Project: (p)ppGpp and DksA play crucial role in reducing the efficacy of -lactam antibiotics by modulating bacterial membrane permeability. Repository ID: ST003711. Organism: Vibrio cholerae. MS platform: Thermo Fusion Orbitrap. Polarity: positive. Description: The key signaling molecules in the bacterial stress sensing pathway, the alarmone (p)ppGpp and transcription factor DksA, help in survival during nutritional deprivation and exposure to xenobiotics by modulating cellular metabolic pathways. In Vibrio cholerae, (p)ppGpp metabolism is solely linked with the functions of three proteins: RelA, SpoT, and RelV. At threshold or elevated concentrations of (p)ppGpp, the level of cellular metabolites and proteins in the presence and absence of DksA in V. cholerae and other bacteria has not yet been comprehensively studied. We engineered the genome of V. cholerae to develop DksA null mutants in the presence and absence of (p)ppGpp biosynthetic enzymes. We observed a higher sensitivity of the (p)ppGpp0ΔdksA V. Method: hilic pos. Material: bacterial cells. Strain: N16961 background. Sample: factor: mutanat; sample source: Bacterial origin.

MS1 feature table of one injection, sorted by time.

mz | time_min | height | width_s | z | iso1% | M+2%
269.107 | 3.85 | 1.2e4 | 18 | - | - | -
566.044 | 3.85 | 1.1e4 | 12 | - | - | -
563.670 | 3.85 | 1.0e4 | 14 | - | - | -
247.971 | 3.85 | 1.0e4 | 14 | - | - | -
414.995 | 3.85 | 9.9e3 | 12 | - | - | -
290.171 | 3.85 | 7.9e3 | 23 | - | - | -
559.676 | 3.85 | 7.6e3 | 11 | - | - | -
438.829 | 3.85 | 7.5e3 | 14 | - | - | -
221.018 | 3.85 | 6.6e3 | 14 | - | - | -
363.044 | 3.85 | 6.4e3 | 9 | - | - | -
218.154 | 3.85 | 5.9e3 | 21 | - | - | -
183.063 | 3.88 | 6.0e4 | 21 | 1 | 7 | -
153.054 | 3.88 | 5.7e4 | 21 | - | - | -
325.088 | 3.88 | 3.1e4 | 12 | - | - | -
411.810 | 3.88 | 3.0e4 | 14 | - | - | -
154.084 | 3.88 | 2.2e4 | 23 | - | - | -
395.836 | 3.88 | 2.2e4 | 14 | - | - | -
219.003 | 3.88 | 1.7e4 | 16 | - | - | -
561.673 | 3.88 | 1.3e4 | 16 | - | - | -
545.699 | 3.88 | 1.2e4 | 16 | - | - | -
156.052 | 3.88 | 1.2e4 | 21 | - | - | -
550.070 | 3.88 | 1.1e4 | 12 | - | - | -
457.110 | 3.88 | 1.1e4 | 14 | - | - | -
564.338 | 3.88 | 1.0e4 | 153 | - | - | -
474.951 | 3.88 | 9.6e3 | 14 | - | - | -
627.187 | 3.88 | 8.8e3 | 9 | - | - | -
220.902 | 3.88 | 8.1e3 | 46 | - | - | -
622.815 | 3.88 | 7.7e3 | 11 | - | - | -
417.949 | 3.88 | 7.3e3 | 14 | - | - | -
638.790 | 3.88 | 7.3e3 | 11 | - | - | -
236.157 | 3.88 | 7.2e3 | 14 | - | - | -
637.603 | 3.88 | 6.7e3 | 14 | - | - | -
522.597 | 3.88 | 6.7e3 | 58 | - | - | -
485.743 | 3.88 | 6.5e3 | 9 | - | - | -
364.897 | 3.88 | 6.5e3 | 12 | - | - | -
241.948 | 3.88 | 5.9e3 | 11 | - | - | -
565.668 | 3.88 | 5.6e3 | 12 | - | - | -
413.808 | 3.91 | 3.5e4 | 18 | - | - | -
248.018 | 3.91 | 1.5e4 | 21 | - | - | -
337.878 | 3.91 | 1.4e4 | 16 | - | - | -
181.047 | 3.91 | 1.3e4 | 21 | - | - | -
339.875 | 3.91 | 1.2e4 | 14 | - | - | -
197.115 | 3.91 | 9.9e3 | 19 | - | - | -
263.945 | 3.91 | 8.9e3 | 16 | - | - | -
306.117 | 3.91 | 8.5e3 | 16 | - | - | -
334.112 | 3.91 | 7.6e3 | 12 | - | - | -
354.226 | 3.91 | 7.4e3 | 97 | - | - | -
635.605 | 3.91 | 7.1e3 | 9 | - | - | -
489.737 | 3.91 | 6.6e3 | 12 | - | - | -
180.063 | 3.91 | 6.3e3 | 16 | - | - | -
379.862 | 3.91 | 5.6e3 | 11 | - | - | -
377.831 | 3.91 | 5.3e3 | 14 | - | - | -
155.068 | 3.94 | 2.8e4 | 21 | - | - | -
234.917 | 3.94 | 2.7e4 | 58 | - | - | -
182.079 | 3.94 | 1.5e4 | 19 | - | - | -
547.696 | 3.94 | 1.0e4 | 16 | - | - | -
399.831 | 3.94 | 9.7e3 | 14 | - | - | -
487.740 | 3.94 | 8.6e3 | 12 | - | - | -
543.702 | 3.94 | 6.4e3 | 12 | - | - | -
471.766 | 3.94 | 6.3e3 | 14 | - | - | -
236.915 | 3.94 | 6.2e3 | 55 | - | - | -
262.180 | 3.94 | 6.0e3 | 25 | - | - | -
175.108 | 3.94 | 5.9e3 | 12 | - | - | -
485.258 | 3.97 | 1.4e4 | 152 | - | - | -
684.203 | 3.97 | 1.1e4 | 104 | - | - | -
290.086 | 3.97 | 1.1e4 | 21 | - | - | -
379.993 | 3.97 | 9.7e3 | 18 | - | - | -
344.016 | 3.97 | 5.5e3 | 16 | - | - | -
695.561 | 3.97 | 5.3e3 | 12 | - | - | -
243.183 | 4.00 | 1.6e4 | 11 | - | - | -
131.082 | 4.00 | 5.5e3 | 23 | - | - | -
319.284 | 4.03 | 3.8e4 | 351 | - | - | -
139.915 | 4.03 | 2.8e4 | 55 | - | - | -
395.142 | 4.03 | 2.0e4 | 9 | - | - | -
430.244 | 4.03 | 9.5e3 | 78 | - | - | -
836.646 | 4.03 | 9.4e3 | 35 | - | - | -
306.264 | 4.03 | 7.8e3 | 83 | - | - | -
350.952 | 4.03 | 6.1e3 | 11 | - | - | -
107.070 | 4.03 | 5.8e3 | 64 | - | - | -
292.994 | 4.06 | 2.9e4 | 14 | - | - | -
367.238 | 4.06 | 2.7e4 | 162 | - | - | -
366.926 | 4.06 | 1.5e4 | 14 | - | - | -
859.573 | 4.06 | 1.2e4 | 28 | - | - | -
277.020 | 4.06 | 1.2e4 | 16 | - | - | -
437.642 | 4.06 | 1.1e4 | 37 | - | - | -
368.924 | 4.06 | 8.0e3 | 11 | - | - | -
442.856 | 4.06 | 7.9e3 | 11 | - | - | -
452.322 | 4.06 | 7.3e3 | 196 | - | - | -
685.204 | 4.06 | 7.2e3 | 122 | - | - | -
134.063 | 4.06 | 7.1e3 | 64 | - | - | -
799.743 | 4.06 | 6.1e3 | 21 | - | - | -
284.805 | 4.06 | 5.9e3 | 32 | - | - | -
394.347 | 4.06 | 5.4e3 | 18 | - | - | -
124.087 | 4.06 | 5.3e3 | 23 | - | - | -
138.066 | 4.09 | 6.0e4 | 265 | 1 | 9 | -
336.691 | 4.09 | 5.8e4 | 51 | - | - | -
121.086 | 4.09 | 4.3e4 | 176 | - | - | -
334.693 | 4.09 | 3.6e4 | 51 | - | - | -
680.480 | 4.09 | 2.6e4 | 99 | - | - | -
248.781 | 4.09 | 1.2e4 | 46 | - | - | -
817.714 | 4.09 | 1.2e4 | 30 | - | - | -
300.138 | 4.09 | 1.2e4 | 32 | - | - | -
845.596 | 4.09 | 1.1e4 | 30 | - | - | -
815.717 | 4.09 | 1.0e4 | 28 | - | - | -
775.855 | 4.09 | 1.0e4 | 32 | - | - | -
758.222 | 4.09 | 9.2e3 | 104 | - | - | -
440.859 | 4.09 | 9.0e3 | 9 | - | - | -
178.035 | 4.09 | 8.8e3 | 145 | - | - | -
502.244 | 4.09 | 8.7e3 | 78 | - | - | -
798.782 | 4.09 | 8.5e3 | 35 | - | - | -
439.640 | 4.09 | 7.6e3 | 46 | - | - | -
423.666 | 4.09 | 7.4e3 | 35 | - | - | -
801.740 | 4.09 | 7.1e3 | 30 | - | - | -
548.506 | 4.09 | 5.8e3 | 35 | - | - | -
516.789 | 4.09 | 5.2e3 | 9 | - | - | -
308.243 | 4.12 | 3.2e4 | 344 | - | - | -
318.720 | 4.12 | 2.4e4 | 48 | - | - | -
121.040 | 4.12 | 1.8e4 | 9 | - | - | -
838.643 | 4.12 | 1.4e4 | 25 | - | - | -
822.669 | 4.12 | 1.2e4 | 18 | - | - | -
495.601 | 4.12 | 1.0e4 | 43 | - | - | -
347.124 | 4.12 | 8.9e3 | 16 | - | - | -
528.538 | 4.12 | 8.8e3 | 46 | - | - | -
880.502 | 4.12 | 8.6e3 | 30 | - | - | -
794.787 | 4.12 | 8.3e3 | 37 | - | - | -
304.743 | 4.12 | 8.3e3 | 43 | - | - | -
862.531 | 4.12 | 7.7e3 | 20 | - | - | -
841.602 | 4.12 | 7.6e3 | 28 | - | - | -
512.174 | 4.12 | 7.2e3 | 11 | - | - | -
340.007 | 4.12 | 6.9e3 | 19 | - | - | -
427.378 | 4.12 | 6.4e3 | 28 | - | - | -
389.095 | 4.12 | 6.1e3 | 46 | - | - | -
505.844 | 4.12 | 5.9e3 | 16 | - | - | -
349.733 | 4.12 | 5.7e3 | 32 | - | - | -
184.181 | 4.12 | 5.3e3 | 51 | - | - | -
260.761 | 4.15 | 5.5e4 | 48 | - | - | -
338.688 | 4.15 | 3.5e4 | 50 | - | - | -
244.787 | 4.15 | 2.7e4 | 50 | - | - | -
213.847 | 4.15 | 1.8e4 | 51 | - | - | -
392.652 | 4.15 | 1.8e4 | 41 | - | - | -
194.139 | 4.15 | 1.6e4 | 9 | - | - | -
378.675 | 4.15 | 1.3e4 | 23 | - | - | -
342.087 | 4.15 | 1.2e4 | 16 | - | - | -
796.784 | 4.15 | 1.2e4 | 28 | - | - | -
170.854 | 4.15 | 1.2e4 | 44 | - | - | -
840.640 | 4.15 | 1.0e4 | 25 | - | - | -
246.145 | 4.15 | 1.0e4 | 23 | - | - | -
269.099 | 4.15 | 1.0e4 | 78 | - | - | -
857.576 | 4.15 | 9.4e3 | 25 | - | - | -
861.570 | 4.15 | 9.0e3 | 27 | - | - | -
777.852 | 4.15 | 9.0e3 | 27 | - | - | -
98.919 | 4.15 | 9.0e3 | 50 | - | - | -
376.678 | 4.15 | 8.7e3 | 32 | - | - | -
215.125 | 4.15 | 8.6e3 | 69 | - | - | -
882.499 | 4.15 | 8.6e3 | 27 | - | - | -
497.598 | 4.15 | 8.5e3 | 43 | - | - | -
474.574 | 4.15 | 8.2e3 | 37 | - | - | -
842.638 | 4.15 | 8.2e3 | 21 | - | - | -
170.096 | 4.15 | 8.0e3 | 105 | - | - | -
75.100 | 4.15 | 7.8e3 | 73 | - | - | -
511.575 | 4.15 | 7.3e3 | 39 | - | - | -
863.567 | 4.15 | 7.2e3 | 30 | - | - | -
381.217 | 4.15 | 7.1e3 | 67 | - | - | -
266.753 | 4.15 | 7.0e3 | 27 | - | - | -
754.926 | 4.15 | 6.7e3 | 25 | - | - | -
556.275 | 4.15 | 6.4e3 | 78 | - | - | -
924.358 | 4.15 | 6.1e3 | 16 | - | - | -
419.671 | 4.15 | 5.8e3 | 30 | - | - | -
622.439 | 4.15 | 5.7e3 | 14 | - | - | -
142.035 | 4.15 | 5.6e3 | 30 | - | - | -
847.593 | 4.15 | 5.6e3 | 20 | - | - | -
779.849 | 4.15 | 5.6e3 | 14 | - | - | -
262.758 | 4.18 | 5.7e4 | 51 | - | - | -
114.894 | 4.18 | 4.7e4 | 57 | - | - | -
123.079 | 4.18 | 4.2e4 | 242 | - | - | -
410.623 | 4.18 | 2.9e4 | 46 | - | - | -
246.784 | 4.18 | 2.8e4 | 43 | - | - | -
412.621 | 4.18 | 2.5e4 | 43 | - | - | -
446.239 | 4.18 | 2.0e4 | 80 | - | - | -
486.553 | 4.18 | 1.9e4 | 44 | - | - | -
188.825 | 4.18 | 1.9e4 | 55 | - | - | -
289.777 | 4.18 | 1.9e4 | 35 | - | - | -
363.710 | 4.18 | 1.7e4 | 37 | - | - | -
663.454 | 4.18 | 1.3e4 | 150 | 1 | 50 | -
466.585 | 4.18 | 1.1e4 | 43 | - | - | -
562.483 | 4.18 | 1.1e4 | 34 | - | - | -
482.559 | 4.18 | 1.1e4 | 28 | - | - | -
558.488 | 4.18 | 1.0e4 | 46 | - | - | -
824.666 | 4.18 | 9.3e3 | 30 | - | - | -
866.525 | 4.18 | 9.1e3 | 25 | - | - | -
158.096 | 4.18 | 9.0e3 | 170 | - | - | -
843.599 | 4.18 | 8.9e3 | 28 | - | - | -
864.528 | 4.18 | 8.9e3 | 25 | - | - | -
885.458 | 4.18 | 8.8e3 | 23 | - | - | -
820.672 | 4.18 | 8.3e3 | 19 | - | - | -
903.428 | 4.18 | 8.1e3 | 30 | - | - | -
413.217 | 4.18 | 8.0e3 | 134 | - | - | -
883.460 | 4.18 | 7.6e3 | 21 | - | - | -
800.779 | 4.18 | 7.6e3 | 35 | - | - | -
887.455 | 4.18 | 7.2e3 | 25 | - | - | -
901.431 | 4.18 | 7.1e3 | 21 | - | - | -
773.858 | 4.18 | 6.9e3 | 30 | - | - | -
280.033 | 4.18 | 6.9e3 | 21 | - | - | -
778.813 | 4.18 | 6.8e3 | 21 | - | - | -
780.811 | 4.18 | 6.3e3 | 28 | - | - | -
910.381 | 4.18 | 6.3e3 | 9 | - | - | -
159.113 | 4.18 | 6.2e3 | 62 | - | - | -
289.237 | 4.18 | 6.1e3 | 14 | - | - | -
490.548 | 4.18 | 5.8e3 | 16 | - | - | -
976.128 | 4.18 | 5.8e3 | 16 | - | - | -
374.229 | 4.18 | 5.7e3 | 14 | - | - | -
189.890 | 4.18 | 5.6e3 | 28 | - | - | -
226.180 | 4.18 | 5.4e3 | 23 | - | - | -
826.663 | 4.18 | 5.3e3 | 20 | - | - | -
250.201 | 4.21 | 5.4e4 | 353 | - | - | -
320.717 | 4.21 | 3.7e4 | 46 | - | - | -
186.828 | 4.21 | 2.9e4 | 48 | - | - | -
264.755 | 4.21 | 2.7e4 | 50 | - | - | -
470.579 | 4.21 | 2.5e4 | 50 | - | - | -
396.647 | 4.21 | 2.2e4 | 39 | - | - | -
484.556 | 4.21 | 2.1e4 | 32 | - | - | -
116.891 | 4.21 | 1.8e4 | 50 | - | - | -
544.512 | 4.21 | 1.8e4 | 35 | - | - | -
536.166 | 4.21 | 1.7e4 | 250 | - | - | -
408.626 | 4.21 | 1.6e4 | 30 | - | - | -
242.077 | 4.21 | 1.6e4 | 25 | - | - | -
681.484 | 4.21 | 1.5e4 | 76 | - | - | -
414.618 | 4.21 | 1.4e4 | 34 | - | - | -
361.712 | 4.21 | 1.4e4 | 43 | - | - | -
398.644 | 4.21 | 1.3e4 | 21 | - | - | -
452.608 | 4.21 | 1.3e4 | 25 | - | - | -
347.736 | 4.21 | 1.3e4 | 30 | - | - | -
819.711 | 4.21 | 1.2e4 | 27 | - | - | -
421.668 | 4.21 | 1.2e4 | 25 | - | - | -
454.605 | 4.21 | 1.2e4 | 35 | - | - | -
355.981 | 4.21 | 1.1e4 | 21 | - | - | -
345.739 | 4.21 | 1.1e4 | 28 | - | - | -
271.806 | 4.21 | 1.1e4 | 44 | - | - | -
297.240 | 4.21 | 1.1e4 | 44 | - | - | -
546.509 | 4.21 | 1.0e4 | 37 | - | - | -
380.673 | 4.21 | 9.7e3 | 41 | - | - | -
513.572 | 4.21 | 7.6e3 | 41 | - | - | -
803.737 | 4.21 | 7.1e3 | 28 | - | - | -
525.244 | 4.21 | 6.6e3 | 7 | - | - | -
878.505 | 4.21 | 6.5e3 | 27 | - | - | -
260.088 | 4.21 | 6.4e3 | 12 | - | - | -
302.746 | 4.21 | 6.3e3 | 39 | - | - | -
884.497 | 4.21 | 6.0e3 | 18 | - | - | -
636.416 | 4.21 | 6.0e3 | 28 | - | - | -
602.471 | 4.21 | 6.0e3 | 18 | - | - | -
487.288 | 4.24 | 3.0e4 | 12 | - | - | -
394.649 | 4.24 | 2.9e4 | 34 | - | - | -
287.780 | 4.24 | 2.6e4 | 39 | - | - | -
468.582 | 4.24 | 2.5e4 | 46 | - | - | -
322.714 | 4.24 | 2.2e4 | 37 | - | - | -
305.269 | 4.24 | 1.9e4 | 213 | - | - | -
472.577 | 4.24 | 1.6e4 | 46 | - | - | -
340.686 | 4.24 | 1.3e4 | 37 | - | - | -
148.061 | 4.24 | 1.2e4 | 16 | - | - | -
618.444 | 4.24 | 1.1e4 | 39 | - | - | -
225.196 | 4.24 | 1.0e4 | 200 | - | - | -
534.291 | 4.24 | 1.0e4 | 177 | - | - | -
692.377 | 4.24 | 9.6e3 | 34 | - | - | -
324.711 | 4.24 | 9.6e3 | 37 | - | - | -
818.359 | 4.24 | 9.4e3 | 168 | - | - | -
435.645 | 4.24 | 9.3e3 | 23 | - | - | -
365.707 | 4.24 | 8.7e3 | 50 | - | - | -
215.845 | 4.24 | 7.8e3 | 46 | - | - | -
759.222 | 4.24 | 7.7e3 | 44 | - | - | -
906.387 | 4.24 | 7.5e3 | 18 | - | - | -
456.603 | 4.24 | 7.3e3 | 25 | - | - | -
571.531 | 4.24 | 7.2e3 | 18 | - | - | -
530.535 | 4.24 | 7.1e3 | 35 | - | - | -
821.708 | 4.24 | 6.8e3 | 27 | - | - | -
694.374 | 4.24 | 6.6e3 | 27 | - | - | -
868.523 | 4.24 | 6.5e3 | 23 | - | - | -
156.984 | 4.24 | 6.5e3 | 44 | - | - | -
604.468 | 4.24 | 6.4e3 | 14 | - | - | -
479.627 | 4.24 | 5.4e3 | 21 | - | - | -
450.611 | 4.24 | 5.3e3 | 37 | - | - | -
484.254 | 4.27 | 4.6e4 | 178 | - | - | -
96.922 | 4.27 | 2.1e4 | 60 | - | - | -
542.514 | 4.27 | 1.5e4 | 25 | - | - | -
487.178 | 4.27 | 1.4e4 | 20 | - | - | -
560.486 | 4.27 | 1.2e4 | 41 | - | - | -
526.541 | 4.27 | 9.2e3 | 21 | - | - | -
345.213 | 4.27 | 8.1e3 | 14 | - | - | -
634.418 | 4.27 | 7.5e3 | 30 | - | - | -
187.126 | 4.27 | 7.4e3 | 144 | - | - | -
256.069 | 4.27 | 7.0e3 | 9 | - | - | -
792.790 | 4.27 | 6.9e3 | 21 | - | - | -
81.045 | 4.27 | 6.0e3 | 74 | - | - | -
245.096 | 4.30 | 2.1e4 | 23 | - | - | -
266.075 | 4.30 | 1.6e4 | 21 | - | - | -
488.551 | 4.30 | 1.4e4 | 41 | - | - | -
368.241 | 4.30 | 9.7e3 | 73 | - | - | -
431.911 | 4.30 | 7.0e3 | 21 | - | - | -
139.148 | 4.30 | 6.7e3 | 53 | - | - | -
569.533 | 4.30 | 6.2e3 | 23 | - | - | -
153.127 | 4.30 | 6.0e3 | 11 | - | - | -
638.413 | 4.30 | 5.3e3 | 11 | - | - | -
188.068 | 4.33 | 1.4e4 | 7 | - | - | -
81.053 | 4.33 | 1.2e4 | 337 | - | - | -
148.097 | 4.33 | 9.5e3 | 7 | - | - | -
620.441 | 4.33 | 8.5e3 | 41 | - | - | -
302.146 | 4.33 | 7.0e3 | 14 | - | - | -
273.803 | 4.33 | 6.8e3 | 46 | - | - | -
360.213 | 4.33 | 6.6e3 | 12 | - | - | -
215.139 | 4.33 | 6.1e3 | 18 | - | - | -
127.123 | 4.33 | 6.1e3 | 46 | - | - | -
216.928 | 4.36 | 1.2e4 | 14 | - | - | -
172.094 | 4.36 | 1.0e4 | 7 | - | - | -
178.972 | 4.36 | 8.5e3 | 9 | - | - | -
172.851 | 4.36 | 7.6e3 | 43 | - | - | -
202.144 | 4.39 | 2.3e4 | 28 | - | - | -
314.064 | 4.39 | 2.1e4 | 14 | - | - | -
83.061 | 4.39 | 1.9e4 | 300 | - | - | -
268.878 | 4.39 | 1.7e4 | 12 | - | - | -
252.189 | 4.39 | 1.6e4 | 274 | - | - | -
174.128 | 4.39 | 1.2e4 | 259 | - | - | -
246.127 | 4.39 | 1.0e4 | 30 | - | - | -
159.028 | 4.39 | 9.7e3 | 12 | - | - | -
364.793 | 4.39 | 8.7e3 | 14 | - | - | -
247.094 | 4.39 | 7.9e3 | 64 | - | - | -
616.447 | 4.39 | 5.5e3 | 43 | - | - | -
146.081 | 4.39 | 5.3e3 | 7 | - | - | -
194.946 | 4.42 | 3.2e4 | 12 | - | - | -
232.902 | 4.42 | 2.1e4 | 12 | - | - | -
306.834 | 4.42 | 1.8e4 | 14 | - | - | -
290.860 | 4.42 | 1.8e4 | 11 | - | - | -
263.139 | 4.42 | 1.3e4 | 11 | - | - | -
308.832 | 4.42 | 1.2e4 | 12 | - | - | -
468.009 | 4.42 | 1.2e4 | 23 | - | - | -
380.767 | 4.42 | 1.2e4 | 18 | - | - | -
382.764 | 4.42 | 1.2e4 | 12 | - | - | -
252.904 | 4.42 | 8.8e3 | 11 | - | - | -
366.790 | 4.42 | 8.6e3 | 16 | - | - | -
334.303 | 4.42 | 8.2e3 | 156 | - | - | -
454.699 | 4.42 | 7.9e3 | 11 | - | - | -
292.858 | 4.42 | 7.2e3 | 14 | - | - | -
270.876 | 4.42 | 6.3e3 | 12 | - | - | -
243.996 | 4.42 | 6.2e3 | 21 | - | - | -
543.939 | 4.42 | 5.9e3 | 18 | - | - | -
402.212 | 4.45 | 2.9e4 | 11 | - | - | -
262.876 | 4.45 | 1.3e4 | 12 | - | - | -
456.697 | 4.45 | 7.6e3 | 14 | - | - | -
480.280 | 4.45 | 7.4e3 | 64 | - | - | -
178.134 | 4.45 | 7.0e3 | 7 | - | - | -
264.253 | 4.45 | 6.4e3 | 83 | - | - | -
317.928 | 4.45 | 6.3e3 | 28 | - | - | -
152.935 | 4.45 | 6.2e3 | 11 | - | - | -
139.070 | 4.45 | 6.1e3 | 25 | - | - | -
224.920 | 4.45 | 5.3e3 | 9 | - | - | -
347.193 | 4.47 | 1.2e4 | 18 | - | - | -
541.941 | 4.47 | 8.5e3 | 20 | - | - | -
218.154 | 4.47 | 5.7e3 | 41 | - | - | -
427.378 | 4.47 | 5.6e3 | 64 | - | - | -
175.002 | 4.50 | 6.5e4 | 7 | - | - | -
364.065 | 4.50 | 1.8e4 | 23 | - | - | -
326.110 | 4.50 | 1.3e4 | 27 | - | - | -
334.161 | 4.50 | 1.1e4 | 14 | - | - | -
150.006 | 4.50 | 1.1e4 | 21 | - | - | -
286.176 | 4.50 | 7.6e3 | 18 | - | - | -
297.058 | 4.53 | 2.6e4 | 203 | - | - | -
721.507 | 4.53 | 1.2e4 | 44 | 1 | 49 | -
354.285 | 4.53 | 1.0e4 | 182 | - | - | -
298.097 | 4.53 | 8.9e3 | 64 | - | - | -
284.295 | 4.53 | 6.9e3 | 133 | - | - | -
631.005 | 4.53 | 5.7e3 | 16 | - | - | -
112.076 | 4.53 | 5.4e3 | 25 | - | - | -
241.998 | 4.56 | 4.2e4 | 28 | - | - | -
483.848 | 4.56 | 2.9e4 | 21 | - | - | -
315.018 | 4.56 | 2.1e4 | 14 | - | - | -
224.078 | 4.56 | 1.7e4 | 25 | - | - | -
149.060 | 4.56 | 1.3e4 | 25 | - | - | -
633.711 | 4.56 | 1.0e4 | 18 | - | - | -
299.044 | 4.56 | 9.2e3 | 11 | - | - | -
388.950 | 4.56 | 9.1e3 | 12 | - | - | -
131.049 | 4.56 | 9.0e3 | 28 | - | - | -
281.009 | 4.56 | 7.3e3 | 20 | - | - | -
304.079 | 4.56 | 7.1e3 | 28 | - | - | -
409.272 | 4.56 | 6.9e3 | 44 | - | - | -
839.289 | 4.56 | 6.6e3 | 48 | - | - | -
470.006 | 4.56 | 6.2e3 | 18 | - | - | -
277.062 | 4.59 | 5.1e4 | 16 | - | - | -
409.916 | 4.59 | 3.8e4 | 21 | - | - | -
378.102 | 4.59 | 2.0e4 | 21 | - | - | -
299.957 | 4.59 | 1.3e4 | 28 | - | - | -
559.778 | 4.59 | 1.1e4 | 18 | - | - | -
555.783 | 4.59 | 8.7e3 | 18 | - | - | -
373.889 | 4.59 | 8.6e3 | 28 | - | - | -
133.099 | 4.59 | 8.6e3 | 35 | - | - | -
167.083 | 4.59 | 7.6e3 | 25 | - | - | -
123.092 | 4.59 | 6.9e3 | 66 | - | - | -
333.986 | 4.62 | 6.7e4 | 21 | 1 | 11 | 48
208.014 | 4.62 | 3.9e4 | 25 | - | - | -
318.012 | 4.62 | 3.9e4 | 20 | 1 | 9 | 38
393.942 | 4.62 | 1.7e4 | 18 | - | - | -
157.076 | 4.62 | 1.7e4 | 25 | - | - | -
226.024 | 4.62 | 1.6e4 | 28 | - | - | -
